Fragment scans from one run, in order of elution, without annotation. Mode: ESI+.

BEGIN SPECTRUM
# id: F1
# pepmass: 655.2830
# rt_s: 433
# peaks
    479.2465 = 23
    480.2478 = 17
    501.2271 = 28
    519.2444 = 22
    581.2375 = 91
    582.2383 = 47
    583.2867 = 15
    652.2832 = 16
    653.4217 = 55
    655.2767 = 100
END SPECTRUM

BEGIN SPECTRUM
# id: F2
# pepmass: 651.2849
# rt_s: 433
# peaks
    501.2278 = 18
    519.2323 = 16
    547.2690 = 50
    548.2719 = 16
    563.2230 = 17
    566.2203 = 17
    581.2401 = 43
    605.2795 = 19
    649.4396 = 27
    651.2753 = 100
END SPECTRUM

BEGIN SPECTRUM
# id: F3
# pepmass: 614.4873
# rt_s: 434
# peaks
    103.0417 = 45
    109.0963 = 47
    173.1176 = 47
    311.2747 = 38
    327.1546 = 37
    513.2163 = 46
    545.3958 = 40
    562.2462 = 38
    611.4734 = 90
    614.4866 = 100
END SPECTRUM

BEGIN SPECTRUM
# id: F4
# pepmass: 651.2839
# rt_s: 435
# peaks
    505.2224 = 15
    519.2380 = 13
    547.2669 = 36
    548.2762 = 18
    573.2512 = 19
    581.2394 = 32
    582.2511 = 14
    605.2743 = 14
    649.4317 = 27
    651.2809 = 100
END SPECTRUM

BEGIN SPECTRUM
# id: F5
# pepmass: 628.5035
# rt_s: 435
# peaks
    178.1106 = 41
    274.1960 = 42
    329.2196 = 39
    584.2214 = 41
    611.4763 = 48
    625.2437 = 64
    625.3419 = 52
    625.3917 = 48
    626.2211 = 40
    628.4982 = 100
END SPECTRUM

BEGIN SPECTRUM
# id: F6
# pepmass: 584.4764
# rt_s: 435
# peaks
    241.0627 = 44
    362.9267 = 44
    378.9218 = 44
    409.9656 = 54
    428.8693 = 44
    453.1765 = 50
    550.2568 = 58
    568.4427 = 46
    582.3326 = 58
    584.4677 = 100
END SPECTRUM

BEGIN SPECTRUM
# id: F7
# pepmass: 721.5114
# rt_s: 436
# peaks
    167.0880 = 2
    200.1605 = 2
    226.9436 = 2
    468.2369 = 2
    537.2634 = 2
    615.1561 = 2
    628.2773 = 2
    663.7509 = 2
    706.3126 = 2
    721.5062 = 100
END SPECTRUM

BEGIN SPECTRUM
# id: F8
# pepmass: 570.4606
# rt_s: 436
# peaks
    113.1350 = 46
    133.0855 = 55
    553.4334 = 73
    567.2180 = 77
    567.3004 = 46
    567.3557 = 52
    567.4485 = 62
    568.2891 = 37
    568.3451 = 100
    570.4619 = 95
END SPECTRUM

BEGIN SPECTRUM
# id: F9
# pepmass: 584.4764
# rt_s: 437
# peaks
    151.0967 = 36
    177.1133 = 61
    265.1657 = 34
    319.6638 = 38
    347.1210 = 33
    347.2174 = 35
    371.2273 = 69
    567.4496 = 100
    568.4844 = 34
    584.4805 = 82
END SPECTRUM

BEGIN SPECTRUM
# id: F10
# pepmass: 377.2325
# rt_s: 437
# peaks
    102.0542 = 3
    111.1159 = 3
    135.1148 = 3
    195.1238 = 8
    265.7072 = 3
    328.0845 = 3
    333.1474 = 3
    369.1603 = 3
    375.2549 = 4
    377.2304 = 100
END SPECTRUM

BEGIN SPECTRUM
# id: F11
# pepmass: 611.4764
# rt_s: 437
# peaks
    177.1107 = 14
    219.1234 = 7
    221.1454 = 8
    396.2320 = 7
    399.1254 = 8
    400.6577 = 8
    424.2942 = 8
    467.2234 = 9
    597.4512 = 8
    609.4016 = 100
END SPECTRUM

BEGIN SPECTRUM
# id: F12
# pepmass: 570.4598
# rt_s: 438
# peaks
    371.2292 = 42
    372.2346 = 48
    400.1957 = 34
    501.3678 = 34
    553.4344 = 97
    567.2867 = 33
    567.4437 = 40
    568.3268 = 45
    568.4655 = 40
    570.4591 = 100
END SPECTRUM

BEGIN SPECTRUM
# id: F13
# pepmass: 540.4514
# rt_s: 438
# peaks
    145.0662 = 16
    177.1140 = 16
    259.0980 = 20
    300.1260 = 17
    480.4763 = 17
    507.3453 = 16
    517.6770 = 19
    523.4192 = 100
    524.3115 = 24
    540.4481 = 30
END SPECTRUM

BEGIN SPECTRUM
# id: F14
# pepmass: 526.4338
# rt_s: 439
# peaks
    133.0837 = 27
    327.1982 = 38
    328.2189 = 33
    449.2826 = 19
    484.7389 = 21
    508.3428 = 32
    509.3988 = 100
    510.4071 = 42
    523.4196 = 40
    526.4314 = 34
END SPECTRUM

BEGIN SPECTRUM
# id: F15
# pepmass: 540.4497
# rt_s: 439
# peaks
    125.1336 = 25
    128.0672 = 29
    405.1637 = 29
    454.9362 = 26
    495.2149 = 29
    498.4894 = 44
    523.4178 = 100
    524.4342 = 32
    538.2798 = 29
    540.4431 = 73
END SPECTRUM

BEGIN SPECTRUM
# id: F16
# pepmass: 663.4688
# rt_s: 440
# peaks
    410.2837 = 7
    455.3481 = 7
    476.2229 = 8
    487.2181 = 7
    546.7523 = 6
    551.7807 = 6
    566.2184 = 10
    575.7865 = 6
    591.1949 = 6
    663.4639 = 100
END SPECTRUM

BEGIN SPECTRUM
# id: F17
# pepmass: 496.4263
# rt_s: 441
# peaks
    195.1169 = 38
    226.9518 = 58
    283.1753 = 64
    453.2612 = 48
    454.2545 = 43
    455.1272 = 40
    479.3915 = 91
    480.3963 = 40
    494.5659 = 74
    496.4215 = 100
END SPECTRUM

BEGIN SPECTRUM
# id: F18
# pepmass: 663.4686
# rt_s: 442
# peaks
    299.1369 = 5
    531.2246 = 5
    544.2127 = 5
    566.2138 = 7
    572.8198 = 5
    639.2609 = 5
    647.2352 = 5
    661.4366 = 5
    661.4880 = 6
    663.4644 = 100
END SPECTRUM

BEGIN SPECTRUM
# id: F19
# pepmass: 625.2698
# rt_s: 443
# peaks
    323.2043 = 14
    501.2226 = 11
    529.2282 = 22
    562.2562 = 14
    563.2592 = 11
    575.2326 = 13
    589.2421 = 15
    590.2407 = 15
    607.2502 = 14
    625.2657 = 100
END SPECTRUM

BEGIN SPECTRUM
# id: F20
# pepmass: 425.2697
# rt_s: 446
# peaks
    111.0739 = 7
    312.6669 = 6
    372.7210 = 7
    391.3380 = 7
    394.2529 = 15
    407.2534 = 100
    408.2586 = 28
    409.2523 = 7
    422.2683 = 8
    425.2661 = 54
END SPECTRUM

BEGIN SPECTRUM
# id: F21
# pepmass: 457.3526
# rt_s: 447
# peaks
    121.0683 = 2
    204.2015 = 2
    219.0937 = 2
    269.0884 = 2
    340.9261 = 2
    392.2086 = 3
    420.7386 = 3
    421.1551 = 2
    455.2939 = 3
    457.3502 = 100
END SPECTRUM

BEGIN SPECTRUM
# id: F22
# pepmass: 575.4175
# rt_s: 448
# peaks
    144.0466 = 2
    188.0632 = 3
    321.2417 = 2
    322.9849 = 3
    375.7435 = 3
    463.2819 = 2
    547.2783 = 3
    572.4842 = 2
    573.3950 = 4
    575.4116 = 100
END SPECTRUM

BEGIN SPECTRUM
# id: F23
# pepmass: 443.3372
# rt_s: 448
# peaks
    163.0723 = 6
    175.0740 = 10
    215.1071 = 13
    233.1132 = 8
    255.1403 = 6
    381.2740 = 9
    382.2800 = 6
    397.2781 = 8
    425.2683 = 7
    443.3336 = 100
END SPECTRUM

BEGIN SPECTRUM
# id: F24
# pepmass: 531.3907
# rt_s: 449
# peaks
    189.1675 = 2
    234.0988 = 1
    300.0774 = 1
    347.6770 = 2
    361.6914 = 2
    365.1175 = 2
    437.8182 = 2
    449.2401 = 1
    467.2230 = 1
    531.3874 = 100
END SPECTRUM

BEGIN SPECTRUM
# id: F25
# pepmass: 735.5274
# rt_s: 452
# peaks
    226.9518 = 7
    263.1084 = 6
    415.1158 = 6
    486.2040 = 6
    517.2242 = 7
    620.3232 = 7
    676.7302 = 7
    720.3417 = 6
    733.5178 = 9
    735.5222 = 100
END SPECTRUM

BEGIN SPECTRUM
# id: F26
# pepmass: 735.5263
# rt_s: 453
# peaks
    260.1946 = 9
    272.1105 = 10
    282.1982 = 9
    331.0833 = 10
    429.4216 = 9
    501.2440 = 9
    637.3339 = 9
    696.6400 = 9
    733.4907 = 10
    735.5234 = 100
END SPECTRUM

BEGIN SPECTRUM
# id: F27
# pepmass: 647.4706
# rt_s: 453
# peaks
    179.1187 = 10
    213.1222 = 9
    296.2044 = 9
    403.6709 = 9
    511.2842 = 9
    554.2414 = 11
    623.2829 = 9
    641.5716 = 9
    645.4594 = 16
    647.4664 = 100
END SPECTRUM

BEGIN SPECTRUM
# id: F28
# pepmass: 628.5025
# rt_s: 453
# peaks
    158.9716 = 41
    461.2188 = 40
    563.2549 = 94
    583.3333 = 42
    611.4697 = 77
    618.7248 = 37
    625.2876 = 81
    626.2889 = 52
    626.4047 = 48
    628.4969 = 100
END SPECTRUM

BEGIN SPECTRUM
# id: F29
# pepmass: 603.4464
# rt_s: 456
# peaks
    123.1181 = 7
    158.9617 = 8
    325.2140 = 7
    481.2489 = 8
    489.1226 = 7
    537.2587 = 8
    563.2668 = 7
    601.3909 = 10
    601.4424 = 11
    603.4438 = 100
END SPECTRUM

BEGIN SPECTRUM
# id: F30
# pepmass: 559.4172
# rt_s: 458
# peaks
    235.0836 = 8
    369.6613 = 7
    406.1902 = 9
    447.3273 = 8
    506.2921 = 8
    516.2003 = 7
    521.0333 = 7
    535.2535 = 11
    557.3869 = 16
    559.4193 = 100
END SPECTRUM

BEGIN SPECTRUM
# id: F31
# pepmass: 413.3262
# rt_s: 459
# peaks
    111.1152 = 11
    243.1398 = 8
    302.2641 = 4
    353.2497 = 6
    358.2140 = 4
    367.7429 = 4
    369.2712 = 5
    369.6806 = 5
    395.2603 = 6
    413.3221 = 100
END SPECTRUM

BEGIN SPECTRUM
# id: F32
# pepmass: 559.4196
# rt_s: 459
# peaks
    114.1300 = 7
    137.0908 = 8
    241.1277 = 6
    263.1859 = 6
    379.1466 = 8
    464.3197 = 7
    497.1443 = 6
    556.3437 = 12
    557.3967 = 10
    559.4168 = 100
END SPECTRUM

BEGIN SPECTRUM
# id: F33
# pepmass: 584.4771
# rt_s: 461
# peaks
    121.0663 = 43
    255.1822 = 36
    343.3197 = 46
    476.0718 = 36
    545.4557 = 42
    567.4432 = 50
    568.4511 = 42
    581.3228 = 43
    581.4706 = 36
    584.4766 = 100
END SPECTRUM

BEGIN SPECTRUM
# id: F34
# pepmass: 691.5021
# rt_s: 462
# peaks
    120.0458 = 3
    207.0674 = 2
    242.0312 = 2
    244.0978 = 2
    358.1917 = 3
    375.2159 = 3
    377.1991 = 3
    595.4041 = 2
    643.7422 = 2
    691.4973 = 100
END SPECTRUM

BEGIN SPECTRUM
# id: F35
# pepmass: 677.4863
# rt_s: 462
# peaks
    183.0453 = 8
    193.1082 = 8
    394.1314 = 8
    443.2665 = 9
    461.2844 = 8
    491.2337 = 8
    572.1018 = 7
    581.3362 = 8
    675.4593 = 9
    677.4812 = 100
END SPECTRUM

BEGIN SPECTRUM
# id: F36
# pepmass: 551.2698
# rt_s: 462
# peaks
    212.1764 = 12
    254.2007 = 12
    297.1820 = 12
    449.1946 = 13
    451.4416 = 11
    461.2347 = 22
    464.2088 = 20
    496.3330 = 11
    548.4111 = 27
    551.2672 = 100
END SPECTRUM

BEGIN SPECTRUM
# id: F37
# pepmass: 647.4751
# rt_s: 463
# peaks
    186.0978 = 1
    226.9494 = 2
    303.0777 = 1
    312.2660 = 1
    516.2693 = 1
    521.1967 = 1
    578.9001 = 2
    624.8492 = 2
    645.4277 = 3
    647.4705 = 100
END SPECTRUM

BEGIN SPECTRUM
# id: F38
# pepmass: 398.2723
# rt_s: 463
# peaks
    175.0084 = 5
    179.0761 = 4
    189.0964 = 4
    291.1531 = 4
    300.1327 = 5
    375.1884 = 5
    378.1859 = 4
    379.2899 = 5
    381.2883 = 4
    398.2691 = 100
END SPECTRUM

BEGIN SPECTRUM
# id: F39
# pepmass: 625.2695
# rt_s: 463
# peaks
    502.1902 = 12
    519.2416 = 14
    530.2235 = 16
    540.2194 = 11
    548.2363 = 12
    561.2440 = 14
    589.2405 = 20
    607.2501 = 20
    623.2809 = 19
    625.2645 = 100
END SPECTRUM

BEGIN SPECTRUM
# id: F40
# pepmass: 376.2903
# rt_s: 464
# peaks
    105.0904 = 8
    121.0309 = 17
    138.0584 = 100
    139.0585 = 11
    197.1252 = 8
    289.0987 = 8
    294.2893 = 10
    323.1461 = 9
    332.2197 = 8
    376.2866 = 69
END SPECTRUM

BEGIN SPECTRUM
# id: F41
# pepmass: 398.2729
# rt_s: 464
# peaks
    169.1006 = 1
    331.1412 = 1
    339.2657 = 2
    340.6763 = 1
    341.6873 = 1
    381.2850 = 1
    386.1308 = 1
    395.3650 = 1
    396.2458 = 1
    398.2702 = 100
END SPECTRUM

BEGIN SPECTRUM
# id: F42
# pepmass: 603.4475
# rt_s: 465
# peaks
    319.1583 = 2
    325.9966 = 2
    477.3051 = 2
    541.7090 = 2
    569.2908 = 2
    585.3876 = 2
    600.4206 = 2
    601.3499 = 5
    601.4346 = 3
    603.4447 = 100
END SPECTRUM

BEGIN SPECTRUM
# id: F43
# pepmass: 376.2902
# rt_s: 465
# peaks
    121.0311 = 14
    126.1487 = 7
    134.9805 = 7
    138.0585 = 100
    200.1321 = 7
    229.1765 = 7
    278.2248 = 7
    304.2255 = 6
    374.2828 = 7
    376.2865 = 86
END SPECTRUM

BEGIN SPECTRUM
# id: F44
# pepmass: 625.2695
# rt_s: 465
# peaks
    475.2105 = 22
    501.2301 = 21
    502.2325 = 21
    548.2609 = 24
    561.2470 = 28
    606.2678 = 38
    607.2725 = 34
    622.2712 = 22
    623.2777 = 54
    625.2625 = 100
END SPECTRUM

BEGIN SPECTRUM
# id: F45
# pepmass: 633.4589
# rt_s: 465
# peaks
    341.1761 = 6
    399.1211 = 6
    422.2669 = 7
    479.7432 = 6
    534.2315 = 6
    558.1998 = 7
    575.2211 = 8
    583.9871 = 6
    631.2434 = 7
    633.4539 = 100
END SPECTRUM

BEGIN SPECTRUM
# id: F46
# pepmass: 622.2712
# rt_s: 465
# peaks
    501.2305 = 48
    518.2520 = 31
    529.2222 = 32
    535.2544 = 35
    547.2548 = 24
    561.2451 = 50
    606.2716 = 100
    607.2686 = 27
    619.4265 = 56
    622.2657 = 76
END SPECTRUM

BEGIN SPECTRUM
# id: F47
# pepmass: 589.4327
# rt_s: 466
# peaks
    115.9638 = 3
    215.0940 = 3
    218.1375 = 3
    263.1277 = 3
    292.1117 = 3
    298.1844 = 3
    369.0876 = 3
    587.3626 = 3
    587.8706 = 3
    589.4299 = 100
END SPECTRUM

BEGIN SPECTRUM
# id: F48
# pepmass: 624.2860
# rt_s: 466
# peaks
    465.2297 = 24
    501.2295 = 24
    520.2664 = 21
    546.2436 = 24
    547.2565 = 34
    606.2735 = 100
    607.2723 = 43
    608.2783 = 18
    622.2636 = 28
    624.2835 = 85
END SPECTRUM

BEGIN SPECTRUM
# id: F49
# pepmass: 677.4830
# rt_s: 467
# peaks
    163.1189 = 12
    211.1511 = 10
    215.9150 = 11
    243.0942 = 11
    300.1328 = 10
    309.1438 = 12
    336.9251 = 10
    575.1997 = 12
    577.2350 = 14
    677.4825 = 100
END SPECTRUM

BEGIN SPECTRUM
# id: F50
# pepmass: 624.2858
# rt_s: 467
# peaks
    487.2138 = 18
    501.2270 = 24
    502.2370 = 15
    503.2430 = 30
    530.2538 = 24
    546.2507 = 15
    547.2559 = 35
    606.2695 = 63
    607.2713 = 32
    624.2798 = 100
END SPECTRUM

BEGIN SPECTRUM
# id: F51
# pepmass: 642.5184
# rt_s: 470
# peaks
    203.1902 = 65
    262.0406 = 67
    489.4786 = 70
    502.2336 = 86
    567.2553 = 74
    575.2136 = 71
    639.2935 = 89
    639.3983 = 100
    640.2789 = 71
    640.3456 = 91
END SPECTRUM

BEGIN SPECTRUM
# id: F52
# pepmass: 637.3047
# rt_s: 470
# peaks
    547.2741 = 18
    561.2441 = 55
    562.2521 = 28
    563.2651 = 23
    564.2584 = 13
    574.2459 = 16
    633.4536 = 14
    634.4567 = 23
    635.4600 = 15
    637.3013 = 100
END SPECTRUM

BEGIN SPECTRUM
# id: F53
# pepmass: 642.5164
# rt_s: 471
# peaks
    329.2567 = 37
    466.2337 = 56
    625.4867 = 36
    639.2797 = 65
    639.3145 = 100
    639.4030 = 39
    640.2904 = 37
    640.4159 = 59
    640.4568 = 36
    642.5069 = 87
END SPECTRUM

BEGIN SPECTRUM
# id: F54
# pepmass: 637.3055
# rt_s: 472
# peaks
    533.2431 = 9
    546.2476 = 10
    547.2732 = 11
    561.2466 = 27
    562.2513 = 31
    563.2607 = 19
    573.2467 = 13
    633.4509 = 12
    634.4581 = 17
    637.3007 = 100
END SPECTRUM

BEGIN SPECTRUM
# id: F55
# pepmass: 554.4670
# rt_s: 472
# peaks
    257.1566 = 27
    270.2388 = 27
    299.2917 = 28
    413.2035 = 30
    421.2816 = 25
    511.1758 = 26
    519.3123 = 26
    537.4324 = 100
    538.4332 = 55
    552.2331 = 51
END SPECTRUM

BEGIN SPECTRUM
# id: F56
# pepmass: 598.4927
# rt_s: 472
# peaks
    226.9522 = 64
    230.0842 = 62
    289.0917 = 67
    478.2097 = 62
    493.2461 = 64
    503.3893 = 59
    535.2069 = 59
    547.1757 = 62
    581.4611 = 100
    595.3837 = 74
END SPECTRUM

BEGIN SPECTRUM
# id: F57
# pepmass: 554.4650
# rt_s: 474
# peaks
    97.1011 = 44
    161.1294 = 47
    189.1264 = 42
    247.1322 = 41
    253.1920 = 42
    327.2122 = 45
    511.2642 = 45
    537.4364 = 100
    552.6879 = 46
    554.4580 = 92
END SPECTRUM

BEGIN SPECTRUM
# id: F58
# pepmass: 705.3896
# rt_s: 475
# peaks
    208.0706 = 14
    264.8770 = 14
    376.1449 = 12
    376.2607 = 13
    432.9054 = 12
    493.3922 = 12
    686.8114 = 13
    703.3718 = 15
    703.4932 = 14
    705.3799 = 100
END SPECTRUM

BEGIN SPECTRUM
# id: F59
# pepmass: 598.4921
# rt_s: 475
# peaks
    177.1158 = 39
    273.1850 = 39
    335.1553 = 40
    457.7083 = 40
    515.3767 = 60
    516.3991 = 60
    518.2336 = 44
    520.2382 = 41
    596.3745 = 40
    598.4869 = 100
END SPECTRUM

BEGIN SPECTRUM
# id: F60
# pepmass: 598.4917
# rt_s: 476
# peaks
    161.0992 = 69
    191.1326 = 72
    224.0859 = 72
    344.2305 = 69
    428.6960 = 74
    465.3535 = 81
    523.8262 = 81
    551.2987 = 88
    563.5591 = 100
    578.3781 = 95
END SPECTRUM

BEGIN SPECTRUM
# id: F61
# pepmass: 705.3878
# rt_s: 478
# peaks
    222.0670 = 10
    322.0341 = 10
    362.9225 = 14
    430.9125 = 12
    546.2264 = 11
    571.3058 = 10
    585.4254 = 16
    649.2468 = 11
    693.2157 = 10
    705.3828 = 100
END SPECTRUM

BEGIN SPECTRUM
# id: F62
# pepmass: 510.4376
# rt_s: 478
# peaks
    140.9627 = 44
    227.0931 = 52
    303.2056 = 46
    311.2291 = 48
    376.1525 = 50
    440.2047 = 52
    493.4052 = 95
    494.4063 = 87
    501.8678 = 46
    510.4408 = 100
END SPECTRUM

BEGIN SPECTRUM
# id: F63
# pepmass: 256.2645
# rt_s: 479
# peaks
    143.0855 = 6
    158.9113 = 8
    167.0003 = 7
    169.0281 = 7
    184.9699 = 6
    193.1631 = 7
    213.9306 = 6
    234.0866 = 6
    236.9394 = 7
    256.2639 = 100
END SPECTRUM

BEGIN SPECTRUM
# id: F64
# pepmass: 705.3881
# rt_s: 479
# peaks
    230.1658 = 10
    299.1127 = 9
    348.8283 = 8
    476.7919 = 8
    585.4188 = 13
    586.4328 = 10
    626.8155 = 9
    646.4251 = 9
    703.3696 = 9
    705.3807 = 100
END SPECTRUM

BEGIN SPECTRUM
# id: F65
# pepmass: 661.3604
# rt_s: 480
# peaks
    269.0916 = 7
    313.2795 = 10
    343.0313 = 8
    451.2672 = 8
    489.1967 = 8
    524.3818 = 10
    659.3320 = 8
    659.3729 = 10
    659.4570 = 14
    661.3563 = 100
END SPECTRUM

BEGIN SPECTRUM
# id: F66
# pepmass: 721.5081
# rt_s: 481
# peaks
    185.1269 = 8
    198.1491 = 8
    424.2872 = 11
    476.2575 = 7
    661.2908 = 7
    684.2994 = 9
    716.3422 = 7
    718.4159 = 7
    719.4009 = 18
    721.5060 = 100
END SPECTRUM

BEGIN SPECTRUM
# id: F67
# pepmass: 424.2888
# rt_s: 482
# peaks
    124.0849 = 3
    133.0520 = 3
    220.9373 = 3
    271.0706 = 3
    288.9214 = 4
    401.4625 = 3
    409.2591 = 4
    422.2857 = 3
    422.6964 = 3
    424.2851 = 100
END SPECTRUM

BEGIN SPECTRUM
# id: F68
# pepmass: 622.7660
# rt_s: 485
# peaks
    265.1006 = 49
    368.6668 = 55
    454.3081 = 51
    480.2504 = 66
    537.2396 = 61
    552.2786 = 57
    557.8047 = 52
    565.2834 = 80
    607.2842 = 100
    614.7753 = 53
END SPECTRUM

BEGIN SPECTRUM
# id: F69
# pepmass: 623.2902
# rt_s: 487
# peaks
    226.0177 = 10
    313.2760 = 13
    432.8225 = 11
    501.2304 = 10
    533.3685 = 10
    561.2499 = 37
    562.2554 = 14
    607.2750 = 10
    621.2836 = 14
    623.2841 = 100
END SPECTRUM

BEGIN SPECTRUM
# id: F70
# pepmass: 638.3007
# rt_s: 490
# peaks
    487.2061 = 14
    501.2251 = 16
    503.2437 = 13
    547.2615 = 25
    559.4279 = 11
    620.2838 = 100
    621.2853 = 29
    622.3022 = 13
    636.3815 = 13
    638.2966 = 84
END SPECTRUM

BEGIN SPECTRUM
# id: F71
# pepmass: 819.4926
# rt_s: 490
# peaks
    174.0592 = 14
    273.0898 = 12
    293.1432 = 12
    352.1373 = 14
    405.2560 = 12
    406.2252 = 12
    621.3524 = 26
    634.8341 = 11
    635.3808 = 13
    819.4836 = 100
END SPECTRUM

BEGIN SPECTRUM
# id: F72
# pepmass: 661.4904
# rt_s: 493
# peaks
    145.0663 = 10
    277.1507 = 14
    291.2350 = 11
    387.1568 = 12
    390.2646 = 11
    511.2072 = 12
    528.1635 = 11
    533.2162 = 24
    653.2200 = 13
    661.4867 = 100
END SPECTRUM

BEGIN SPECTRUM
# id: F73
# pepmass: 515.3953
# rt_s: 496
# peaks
    129.0579 = 8
    240.8772 = 9
    288.8110 = 7
    339.1754 = 8
    405.3521 = 7
    450.7982 = 7
    467.3564 = 7
    472.2787 = 7
    513.3203 = 11
    515.3899 = 100
END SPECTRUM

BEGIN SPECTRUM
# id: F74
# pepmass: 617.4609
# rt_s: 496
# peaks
    135.1147 = 8
    228.8121 = 9
    261.1296 = 8
    404.2708 = 8
    455.2717 = 9
    516.2148 = 8
    560.3602 = 8
    600.4108 = 9
    615.3859 = 11
    617.4576 = 100
END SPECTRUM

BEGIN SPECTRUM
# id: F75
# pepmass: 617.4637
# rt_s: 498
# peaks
    156.0789 = 8
    166.0604 = 8
    167.0673 = 8
    242.9203 = 8
    387.8536 = 9
    476.3404 = 8
    607.2523 = 11
    615.2462 = 14
    615.3912 = 9
    617.4598 = 100
END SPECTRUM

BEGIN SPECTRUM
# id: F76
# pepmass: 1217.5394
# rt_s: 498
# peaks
    300.2189 = 3
    319.1015 = 3
    533.2231 = 3
    591.2592 = 4
    609.2706 = 100
    609.3812 = 4
    610.1504 = 4
    610.2753 = 33
    611.2759 = 11
    724.4894 = 3
END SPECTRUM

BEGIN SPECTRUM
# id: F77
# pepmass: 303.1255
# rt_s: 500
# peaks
    145.1021 = 7
    223.1083 = 9
    234.1051 = 6
    236.0965 = 11
    238.1073 = 10
    243.1066 = 6
    250.1119 = 11
    251.1177 = 100
    273.1050 = 7
    289.1248 = 9
END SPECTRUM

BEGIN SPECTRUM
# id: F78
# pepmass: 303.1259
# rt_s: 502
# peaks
    216.1197 = 10
    222.0914 = 6
    236.0916 = 8
    242.1206 = 6
    243.1015 = 9
    251.1180 = 100
    252.1114 = 8
    280.1225 = 7
    289.1261 = 9
    303.1224 = 9
END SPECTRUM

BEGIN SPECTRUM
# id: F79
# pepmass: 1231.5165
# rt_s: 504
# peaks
    162.9967 = 8
    537.2441 = 12
    607.2552 = 67
    608.2606 = 33
    609.2635 = 19
    610.2748 = 16
    623.2500 = 100
    624.2565 = 46
    625.2562 = 18
    857.6521 = 8
END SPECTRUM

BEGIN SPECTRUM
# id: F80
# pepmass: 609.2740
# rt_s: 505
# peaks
    475.2078 = 17
    476.2235 = 15
    531.2380 = 14
    547.2312 = 58
    548.2385 = 37
    550.2526 = 14
    559.2294 = 13
    591.2560 = 14
    607.2540 = 100
    609.2682 = 94
END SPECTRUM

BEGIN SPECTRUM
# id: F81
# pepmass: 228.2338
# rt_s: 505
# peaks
    95.0876 = 8
    145.9543 = 11
    148.0853 = 7
    158.9640 = 7
    163.9366 = 8
    185.1242 = 11
    194.1325 = 8
    210.2264 = 12
    225.9907 = 6
    228.2309 = 100
END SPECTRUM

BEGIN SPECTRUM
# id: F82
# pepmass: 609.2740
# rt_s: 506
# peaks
    475.2134 = 16
    476.2239 = 12
    502.2324 = 18
    531.2376 = 16
    547.2325 = 37
    548.2379 = 28
    549.2416 = 16
    550.2502 = 14
    607.2546 = 79
    609.2685 = 100
END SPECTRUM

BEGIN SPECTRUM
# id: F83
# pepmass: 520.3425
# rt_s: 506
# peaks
    272.3271 = 9
    282.0624 = 9
    357.1747 = 9
    367.2637 = 11
    474.3311 = 9
    498.4939 = 8
    512.2656 = 8
    518.3339 = 9
    518.4023 = 9
    520.3397 = 100
END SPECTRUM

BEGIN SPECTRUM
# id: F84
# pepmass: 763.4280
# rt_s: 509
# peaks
    139.0835 = 10
    288.9265 = 13
    382.2497 = 9
    479.1556 = 9
    548.2435 = 9
    595.9042 = 10
    686.3328 = 9
    700.9312 = 9
    749.9915 = 11
    763.4254 = 100
END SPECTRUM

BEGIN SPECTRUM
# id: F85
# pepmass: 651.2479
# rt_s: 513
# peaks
    478.2411 = 10
    488.2170 = 13
    493.2201 = 11
    505.1830 = 19
    516.2138 = 11
    533.2158 = 10
    647.4599 = 22
    648.4734 = 18
    649.4506 = 12
    651.2414 = 100
END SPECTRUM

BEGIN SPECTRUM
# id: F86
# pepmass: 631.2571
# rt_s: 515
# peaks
    537.2274 = 26
    538.2337 = 5
    555.2371 = 5
    556.2374 = 4
    581.2124 = 5
    582.2117 = 3
    587.2617 = 9
    613.2403 = 13
    614.2414 = 4
    631.2529 = 100
END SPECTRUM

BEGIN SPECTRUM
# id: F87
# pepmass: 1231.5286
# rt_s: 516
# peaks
    605.2794 = 11
    609.2692 = 87
    610.2698 = 44
    611.2690 = 17
    623.2534 = 92
    623.2816 = 100
    624.2651 = 39
    625.2768 = 28
    626.2656 = 11
    631.2527 = 8
END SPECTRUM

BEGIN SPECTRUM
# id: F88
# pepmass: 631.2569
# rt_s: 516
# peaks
    537.2252 = 17
    538.2267 = 4
    540.2136 = 4
    581.2162 = 5
    582.2209 = 4
    609.2717 = 5
    613.2414 = 5
    614.2448 = 5
    629.2360 = 4
    631.2531 = 100
END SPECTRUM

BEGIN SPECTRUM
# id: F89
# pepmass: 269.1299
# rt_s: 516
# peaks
    209.1013 = 12
    215.1087 = 12
    216.0936 = 13
    225.0986 = 11
    230.1116 = 23
    239.1159 = 64
    251.1182 = 72
    252.1200 = 27
    260.1223 = 43
    269.1280 = 100
END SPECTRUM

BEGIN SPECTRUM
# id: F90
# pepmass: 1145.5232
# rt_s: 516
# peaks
    250.0700 = 7
    387.2350 = 7
    537.2480 = 100
    538.2518 = 39
    539.2554 = 17
    541.3818 = 9
    609.2696 = 29
    610.2808 = 12
    831.4640 = 8
    854.3461 = 7
END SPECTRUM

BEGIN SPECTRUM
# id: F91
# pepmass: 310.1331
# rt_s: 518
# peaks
    223.1039 = 8
    237.1029 = 8
    242.1148 = 10
    244.1076 = 16
    250.1118 = 13
    251.1177 = 100
    252.1101 = 14
    259.1140 = 10
    273.1124 = 17
    303.1341 = 8
END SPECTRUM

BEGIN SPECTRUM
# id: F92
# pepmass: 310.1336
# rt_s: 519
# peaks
    214.1004 = 7
    229.0884 = 11
    237.1033 = 7
    250.1101 = 7
    251.1179 = 100
    252.1090 = 17
    259.1175 = 7
    264.1047 = 13
    273.1133 = 44
    310.1333 = 11
END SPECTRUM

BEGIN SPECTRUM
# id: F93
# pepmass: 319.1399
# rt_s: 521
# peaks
    236.0929 = 8
    237.1044 = 9
    242.1121 = 11
    250.1104 = 9
    251.1179 = 100
    252.1153 = 8
    260.1231 = 6
    273.1142 = 34
    274.1376 = 6
    310.1316 = 15
END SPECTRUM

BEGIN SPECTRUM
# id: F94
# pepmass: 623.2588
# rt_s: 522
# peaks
    476.2172 = 12
    477.2290 = 12
    491.2067 = 18
    536.2427 = 15
    547.2368 = 27
    548.2358 = 18
    549.2510 = 15
    565.2463 = 12
    621.2692 = 100
    623.2605 = 75
END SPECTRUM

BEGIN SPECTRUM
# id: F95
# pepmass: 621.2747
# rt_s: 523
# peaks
    491.2053 = 17
    502.2316 = 10
    503.2425 = 9
    536.2365 = 18
    547.2352 = 22
    548.2405 = 29
    549.2501 = 15
    550.2598 = 16
    563.2285 = 10
    621.2683 = 100
END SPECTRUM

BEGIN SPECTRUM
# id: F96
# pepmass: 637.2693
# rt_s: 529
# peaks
    492.2158 = 11
    521.2528 = 28
    536.2413 = 23
    537.2455 = 13
    538.2510 = 15
    539.2560 = 11
    547.2296 = 16
    563.2267 = 13
    565.2420 = 16
    637.2643 = 100
END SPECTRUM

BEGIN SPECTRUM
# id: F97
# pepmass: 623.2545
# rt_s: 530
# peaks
    478.2359 = 8
    491.2071 = 9
    492.2109 = 9
    503.2080 = 7
    519.2405 = 7
    520.2405 = 9
    536.2399 = 19
    537.2449 = 9
    563.2264 = 7
    623.2507 = 100
END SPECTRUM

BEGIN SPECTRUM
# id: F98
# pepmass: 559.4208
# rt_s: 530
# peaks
    158.9642 = 13
    288.9220 = 9
    372.8059 = 9
    393.1753 = 8
    443.3247 = 8
    519.5035 = 8
    522.3524 = 11
    543.3840 = 8
    557.4105 = 10
    559.4168 = 100
END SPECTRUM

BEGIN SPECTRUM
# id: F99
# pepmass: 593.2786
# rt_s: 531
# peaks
    447.2179 = 10
    460.2328 = 10
    461.2440 = 14
    505.2205 = 9
    506.2233 = 12
    533.2555 = 30
    534.2565 = 22
    535.2547 = 9
    590.3792 = 10
    593.2759 = 100
END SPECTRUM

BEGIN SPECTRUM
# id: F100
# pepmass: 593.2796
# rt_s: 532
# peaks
    296.0953 = 4
    460.2281 = 8
    461.2354 = 11
    505.2204 = 6
    519.2545 = 5
    531.1959 = 4
    533.2536 = 13
    534.2577 = 10
    567.2705 = 4
    593.2748 = 100
END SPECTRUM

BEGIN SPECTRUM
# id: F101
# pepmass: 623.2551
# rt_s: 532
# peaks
    491.2043 = 15
    501.2300 = 42
    531.2328 = 15
    536.2400 = 46
    537.2446 = 21
    552.2569 = 15
    559.2358 = 22
    621.2606 = 21
    621.4716 = 16
    623.2531 = 100
END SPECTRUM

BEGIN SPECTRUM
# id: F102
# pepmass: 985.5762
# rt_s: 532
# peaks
    274.1733 = 4
    310.0020 = 4
    416.2661 = 4
    660.3633 = 6
    661.4731 = 5
    729.3267 = 5
    784.8187 = 4
    847.4260 = 5
    983.5551 = 5
    985.5727 = 100
END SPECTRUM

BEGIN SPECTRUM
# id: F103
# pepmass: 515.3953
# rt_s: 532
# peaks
    166.0811 = 5
    201.0627 = 5
    211.0183 = 7
    270.0988 = 5
    331.1707 = 6
    378.7363 = 5
    421.1518 = 5
    485.2307 = 5
    513.4339 = 6
    515.3921 = 100
END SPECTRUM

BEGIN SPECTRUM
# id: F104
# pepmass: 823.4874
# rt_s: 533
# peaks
    175.9920 = 13
    191.1410 = 12
    226.9498 = 12
    335.1878 = 19
    511.2916 = 13
    547.3348 = 14
    625.4516 = 14
    689.4565 = 16
    770.9957 = 13
    823.4813 = 100
END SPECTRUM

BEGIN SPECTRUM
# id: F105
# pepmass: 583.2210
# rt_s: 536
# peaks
    226.9523 = 13
    231.1755 = 9
    273.1818 = 11
    326.2590 = 9
    351.1780 = 10
    396.2316 = 11
    429.2896 = 10
    451.2208 = 13
    481.1960 = 9
    583.2170 = 100
END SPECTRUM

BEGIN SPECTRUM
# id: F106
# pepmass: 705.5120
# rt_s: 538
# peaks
    174.0249 = 10
    226.9522 = 11
    316.0581 = 11
    419.2783 = 10
    430.9156 = 12
    467.5327 = 12
    702.4430 = 15
    702.6382 = 11
    703.4110 = 12
    705.5069 = 100
END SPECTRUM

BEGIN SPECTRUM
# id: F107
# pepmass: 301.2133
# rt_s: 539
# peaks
    103.0761 = 9
    138.1320 = 8
    167.1445 = 10
    219.0467 = 8
    226.0866 = 8
    240.2369 = 16
    257.2471 = 14
    258.2480 = 33
    281.1273 = 11
    301.2124 = 100
END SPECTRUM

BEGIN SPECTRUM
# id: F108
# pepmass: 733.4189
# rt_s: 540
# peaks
    145.0997 = 9
    184.1318 = 8
    323.1783 = 8
    411.7567 = 9
    671.2065 = 10
    672.4393 = 8
    729.5016 = 10
    729.6199 = 10
    731.4415 = 12
    733.4155 = 100
END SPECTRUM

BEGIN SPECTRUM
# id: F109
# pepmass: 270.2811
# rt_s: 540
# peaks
    125.0935 = 6
    173.0706 = 7
    216.0495 = 7
    235.2209 = 7
    251.1284 = 6
    260.1176 = 8
    270.2790 = 100
END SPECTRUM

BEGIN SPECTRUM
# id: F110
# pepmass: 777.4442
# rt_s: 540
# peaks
    109.0672 = 9
    178.1185 = 9
    293.1500 = 11
    340.1512 = 11
    458.3815 = 12
    546.2593 = 9
    608.8384 = 10
    641.1483 = 13
    774.5413 = 12
    777.4380 = 100
END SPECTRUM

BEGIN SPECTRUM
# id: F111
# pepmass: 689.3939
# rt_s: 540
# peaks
    236.0275 = 10
    243.1065 = 11
    301.2302 = 10
    338.2524 = 11
    346.2720 = 11
    411.1713 = 10
    418.3010 = 13
    505.3699 = 13
    564.7790 = 10
    689.3892 = 100
END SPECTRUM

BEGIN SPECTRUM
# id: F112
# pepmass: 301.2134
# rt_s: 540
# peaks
    97.9680 = 8
    137.1396 = 7
    141.1590 = 7
    202.1957 = 7
    205.0614 = 7
    240.2422 = 7
    257.2490 = 12
    258.2491 = 42
    276.2604 = 14
    301.2128 = 100
END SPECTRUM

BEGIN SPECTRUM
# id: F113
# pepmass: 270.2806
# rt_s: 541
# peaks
    142.0685 = 7
    158.9695 = 6
    198.9233 = 5
    215.0822 = 8
    224.2052 = 6
    247.1262 = 7
    251.1126 = 6
    252.1987 = 6
    268.1198 = 6
    270.2796 = 100
END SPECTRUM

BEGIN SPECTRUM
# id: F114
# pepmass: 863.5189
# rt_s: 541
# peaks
    201.0455 = 52
    377.2730 = 50
    445.3089 = 52
    497.3144 = 62
    573.9257 = 51
    625.3600 = 100
    626.3659 = 67
    665.3934 = 57
    705.4111 = 95
    761.5026 = 59
END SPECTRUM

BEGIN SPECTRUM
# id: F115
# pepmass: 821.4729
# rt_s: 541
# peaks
    135.0823 = 10
    280.1104 = 10
    389.1600 = 9
    393.3251 = 10
    507.1388 = 10
    701.5153 = 12
    707.9031 = 11
    818.4739 = 11
    819.4719 = 12
    821.4669 = 100
END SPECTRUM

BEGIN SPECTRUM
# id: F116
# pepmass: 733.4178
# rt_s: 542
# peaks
    153.0898 = 9
    241.1926 = 9
    251.1096 = 9
    263.9744 = 11
    277.1836 = 9
    291.2043 = 10
    322.1218 = 9
    396.1607 = 9
    593.2104 = 10
    733.4084 = 100
END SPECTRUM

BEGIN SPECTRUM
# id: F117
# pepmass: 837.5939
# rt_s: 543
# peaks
    144.0419 = 9
    274.1565 = 11
    414.2849 = 12
    485.3792 = 10
    506.2697 = 10
    653.7432 = 10
    835.4089 = 12
    835.4857 = 15
    835.5327 = 11
    837.5903 = 100
END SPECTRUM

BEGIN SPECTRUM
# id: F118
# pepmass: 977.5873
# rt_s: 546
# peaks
    148.1167 = 4
    226.9532 = 4
    359.1898 = 4
    437.1992 = 4
    512.7880 = 4
    659.3539 = 10
    721.3435 = 12
    852.7396 = 4
    909.5141 = 4
    977.5755 = 100
END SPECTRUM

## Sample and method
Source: Cyanobacteria
Acquired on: maXis
Preparation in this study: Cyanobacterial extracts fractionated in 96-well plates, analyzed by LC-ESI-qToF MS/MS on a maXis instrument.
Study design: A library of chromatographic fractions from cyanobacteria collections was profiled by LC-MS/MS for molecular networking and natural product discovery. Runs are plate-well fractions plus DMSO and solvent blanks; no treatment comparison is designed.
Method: LC-ESI-qToF MS/MS, maXis
Project: Cyanobacteria
